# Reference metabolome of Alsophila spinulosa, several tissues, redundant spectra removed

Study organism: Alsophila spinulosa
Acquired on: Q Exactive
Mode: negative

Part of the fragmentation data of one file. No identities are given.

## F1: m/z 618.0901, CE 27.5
61.9883 [1000] 65.0033 [21] 107.0142 [27] 119.0505 [45] 151.0040 [66] 283.0252 [116] 325.0369 [24] 403.0823 [63] 555.0944 [166]

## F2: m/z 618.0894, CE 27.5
65.0033 [53] 107.0141 [79] 119.0503 [179] 151.0038 [243] 173.0720 [148] 186.0799 [60] 215.0833 [136] 215.1188 [146] 259.1086 [90] 283.0251 [386] 290.0909 [75] 294.1256 [57] 325.0358 [79] 336.1728 [56] 380.1620 [1000] 381.1652 [834] 403.0831 [205] 555.0940 [611]

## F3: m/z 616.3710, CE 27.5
61.9884 [1000] 197.1185 [41] 255.2335 [64] 553.3737 [73]

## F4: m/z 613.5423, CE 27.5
255.2332 [1000]

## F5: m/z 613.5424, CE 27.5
255.2333 [1000]

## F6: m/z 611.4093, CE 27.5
55.6138 [817] 61.8218 [686] 206.6482 [776] 449.1878 [800] 464.3300 [887] 488.5714 [1000]

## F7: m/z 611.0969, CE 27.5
59.0139 [761] 61.9883 [1000] 80.9653 [632] 353.3557 [692] 448.1317 [724] 490.3376 [753] 508.8443 [771] 546.3136 [687]

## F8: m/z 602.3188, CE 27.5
61.9883 [1000]

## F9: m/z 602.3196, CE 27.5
61.9884 [1000]

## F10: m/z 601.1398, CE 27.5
78.9590 [594] 96.9695 [1000] 138.9801 [53] 168.9908 [26] 199.0022 [30] 259.0225 [406]

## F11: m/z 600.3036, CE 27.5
61.9883 [1000]

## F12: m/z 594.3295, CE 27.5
61.9883 [1000]

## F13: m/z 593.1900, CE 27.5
59.0138 [80] 161.0245 [90] 239.0719 [74] 251.0716 [130] 267.0664 [206] 279.0666 [197] 282.0901 [132] 294.0899 [103] 295.0608 [92] 309.0775 [102] 322.0848 [106] 323.0561 [211] 323.0927 [89] 326.0795 [88] 338.0801 [270] 341.1036 [380] 353.1036 [1000] 371.1145 [133]

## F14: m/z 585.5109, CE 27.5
255.2331 [1000]

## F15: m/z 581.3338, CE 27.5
59.0138 [1000]

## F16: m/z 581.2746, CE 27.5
55.4490 [93] 58.1274 [91] 59.0139 [130] 76.7093 [82] 77.2422 [85] 123.2576 [90] 247.4818 [89] 253.0930 [187] 291.1976 [1000]

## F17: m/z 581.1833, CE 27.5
61.9884 [40] 78.9591 [1000] 96.9601 [65] 96.9698 [38] 99.9259 [61] 115.9209 [277] 116.9286 [234] 152.9964 [400] 171.0066 [69] 179.8923 [418] 180.9006 [282] 196.8952 [469] 235.9182 [42] 236.9263 [215] 445.2562 [42] 490.1454 [47] 563.1703 [41] 581.1839 [496]

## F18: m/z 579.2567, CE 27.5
59.0139 [20] 85.0294 [64] 87.0084 [23] 88.9880 [42] 93.0346 [32] 96.9600 [66] 135.0456 [27] 161.0239 [24] 191.0562 [1000] 353.0880 [77]

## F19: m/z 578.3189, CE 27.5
61.9883 [1000]

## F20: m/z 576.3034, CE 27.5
61.9884 [1000]

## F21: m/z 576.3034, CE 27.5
61.9884 [1000]

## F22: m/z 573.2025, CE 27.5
99.9258 [116] 116.9286 [1000]

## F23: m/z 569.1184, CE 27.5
96.9601 [1000]

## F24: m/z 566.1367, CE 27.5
61.9883 [1000] 78.9590 [82] 96.9697 [37] 133.0297 [62] 135.0451 [74] 161.0246 [524] 179.0354 [96] 341.0881 [243] 503.1431 [100]

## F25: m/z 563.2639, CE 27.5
58.9406 [340] 59.0139 [1000] 78.9592 [573] 133.0295 [557] 137.0246 [487] 172.9611 [445] 374.0655 [469] 390.4112 [495] 545.0803 [517] 563.2637 [760]

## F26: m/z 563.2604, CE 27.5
78.9590 [553] 96.9700 [39] 100.0398 [34] 110.9246 [34] 117.9115 [35] 152.9961 [785] 171.0063 [203] 240.9647 [36] 245.0434 [847] 253.2172 [327] 349.1548 [40] 481.2580 [1000]

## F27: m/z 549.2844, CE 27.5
59.0214 [777] 80.0400 [878] 85.0239 [952] 102.9099 [919] 167.9244 [1000]

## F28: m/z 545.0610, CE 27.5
96.9601 [1000] 135.0453 [58]

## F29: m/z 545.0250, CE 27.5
99.9258 [85] 116.9286 [1000] 135.0451 [24] 161.0245 [24] 427.0903 [26]

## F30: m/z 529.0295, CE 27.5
59.0139 [82] 71.0138 [28] 96.9600 [31] 99.9258 [73] 116.9286 [1000] 279.0661 [21] 485.2036 [69] 511.1059 [23]

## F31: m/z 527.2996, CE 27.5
78.9591 [316] 145.0298 [1000] 255.2324 [342] 491.3032 [403] 500.5323 [261]

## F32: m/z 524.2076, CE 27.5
120.0455 [1000] 320.1443 [169]

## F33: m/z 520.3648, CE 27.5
61.9883 [1000]

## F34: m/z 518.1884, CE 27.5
59.0139 [48] 61.9884 [1000]

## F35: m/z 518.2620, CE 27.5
61.9883 [1000]

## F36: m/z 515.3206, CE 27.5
59.0140 [57] 63.9624 [1000] 64.9703 [20] 177.0955 [510] 515.3200 [34]

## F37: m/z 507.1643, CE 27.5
52.9645 [298] 59.0139 [851] 64.9694 [332] 73.0543 [316] 92.1010 [1000] 96.9607 [337] 133.0295 [456] 147.9086 [372] 161.0251 [574] 169.2035 [326] 507.1660 [584]

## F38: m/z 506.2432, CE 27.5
61.9883 [1000] 364.2296 [22]

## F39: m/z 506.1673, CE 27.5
59.0139 [80] 71.0138 [33] 89.0244 [38] 101.0245 [23] 109.0297 [22] 113.0246 [22] 133.0295 [333] 135.0452 [77] 137.0242 [32] 161.0245 [1000] 179.0352 [29] 241.0507 [47] 242.0548 [73] 257.0823 [39] 258.0849 [49] 344.1354 [151] 506.1667 [162]

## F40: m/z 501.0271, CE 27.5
59.0138 [1000] 132.9820 [25] 156.9995 [23] 157.0359 [37] 159.0150 [23] 174.9924 [296] 201.0257 [341] 217.0033 [938] 343.0373 [29] 359.0153 [463]

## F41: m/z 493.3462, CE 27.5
57.9961 [593] 67.9802 [707] 85.9125 [666] 187.1138 [633] 248.9658 [1000] 484.0993 [794]

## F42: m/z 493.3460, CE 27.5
92.1068 [236] 97.1311 [137] 458.3999 [164] 493.3450 [1000]

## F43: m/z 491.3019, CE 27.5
119.0502 [1000] 163.0402 [550] 491.3014 [51]

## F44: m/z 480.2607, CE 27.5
61.9883 [1000] 145.0293 [98] 417.2655 [71]

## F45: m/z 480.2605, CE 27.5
61.9883 [1000] 145.0294 [38] 417.2654 [22]

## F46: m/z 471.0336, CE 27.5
59.0138 [608] 117.0045 [61] 159.0150 [952] 170.9784 [27] 187.0100 [1000] 198.9835 [26] 201.0258 [241] 329.0223 [439]

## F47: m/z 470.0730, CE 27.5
61.9883 [1000]

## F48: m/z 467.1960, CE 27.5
59.0140 [78] 181.9901 [67] 279.0909 [90] 347.1545 [1000] 407.1769 [555]

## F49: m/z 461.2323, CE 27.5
59.0139 [236] 61.9885 [192] 62.8993 [156] 78.9592 [640] 149.9372 [155] 152.9958 [1000] 304.2707 [187] 348.0500 [190]

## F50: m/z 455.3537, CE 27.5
74.0390 [15] 86.0477 [14] 179.9784 [16] 233.2421 [17] 301.2682 [20] 455.3546 [1000]

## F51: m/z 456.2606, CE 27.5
61.9884 [1000] 78.9588 [53] 152.9955 [64] 162.8392 [47]

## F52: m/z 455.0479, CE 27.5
75.0088 [52] 96.9601 [1000] 112.9859 [21] 129.0196 [31] 135.0450 [23] 195.0511 [216] 357.0829 [22]

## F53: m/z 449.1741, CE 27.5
59.0139 [473] 61.9884 [1000] 75.9617 [184] 91.9109 [241] 132.9312 [240] 152.9952 [303]

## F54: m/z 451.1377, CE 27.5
59.0139 [68] 71.0140 [41] 96.9602 [1000] 113.0248 [20] 191.0563 [274] 259.0819 [41] 353.0884 [39] 391.1247 [45]

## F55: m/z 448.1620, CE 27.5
117.0347 [331] 119.0501 [80] 145.0296 [1000] 163.0403 [56] 256.0337 [31] 285.0372 [22] 301.0333 [25] 448.1608 [276]

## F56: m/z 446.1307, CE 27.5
59.0139 [22] 61.9884 [1000]

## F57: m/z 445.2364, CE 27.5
59.0138 [1000] 61.9882 [347] 81.9829 [204] 92.1013 [414] 117.0790 [227] 119.0670 [222] 176.7857 [242] 187.9207 [254] 269.0463 [260]

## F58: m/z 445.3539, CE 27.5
59.0139 [1000]

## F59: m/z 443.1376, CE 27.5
73.0294 [24] 99.0088 [27] 99.9257 [118] 116.9286 [1000] 117.0192 [33]

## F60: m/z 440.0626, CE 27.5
61.9883 [1000]

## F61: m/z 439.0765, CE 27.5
78.9590 [276] 96.9601 [1000] 96.9696 [487]

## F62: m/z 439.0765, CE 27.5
78.9590 [276] 96.9601 [1000] 96.9696 [487]

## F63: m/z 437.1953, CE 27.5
53.9105 [193] 59.0138 [1000] 64.0164 [222] 70.0026 [272] 133.0299 [958] 161.0235 [471] 179.0351 [456] 244.2794 [239] 261.7181 [250] 280.0597 [511]

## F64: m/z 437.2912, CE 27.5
59.0138 [1000]

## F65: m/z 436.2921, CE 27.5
61.9883 [1000]

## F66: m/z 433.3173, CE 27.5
59.0139 [1000] 253.2537 [31] 299.2599 [59]

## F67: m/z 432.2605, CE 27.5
61.9883 [1000]

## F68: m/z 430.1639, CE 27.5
61.9883 [1000]

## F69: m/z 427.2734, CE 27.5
59.0140 [1000] 101.0418 [231] 125.8568 [235] 218.9712 [243] 311.7947 [233] 414.2766 [285] 416.9542 [260] 421.4356 [267] 427.2716 [393]

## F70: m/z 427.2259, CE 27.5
59.0138 [276] 61.9885 [1000] 77.9603 [190] 82.9427 [222] 105.9228 [206] 242.9769 [241] 316.8880 [223]

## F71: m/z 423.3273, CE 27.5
205.1599 [1000] 423.3278 [483]

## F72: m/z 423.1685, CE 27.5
78.9591 [141] 79.9574 [20] 96.9602 [1000] 96.9694 [213]

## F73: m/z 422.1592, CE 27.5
61.9883 [1000]

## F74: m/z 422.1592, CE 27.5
61.9883 [1000]
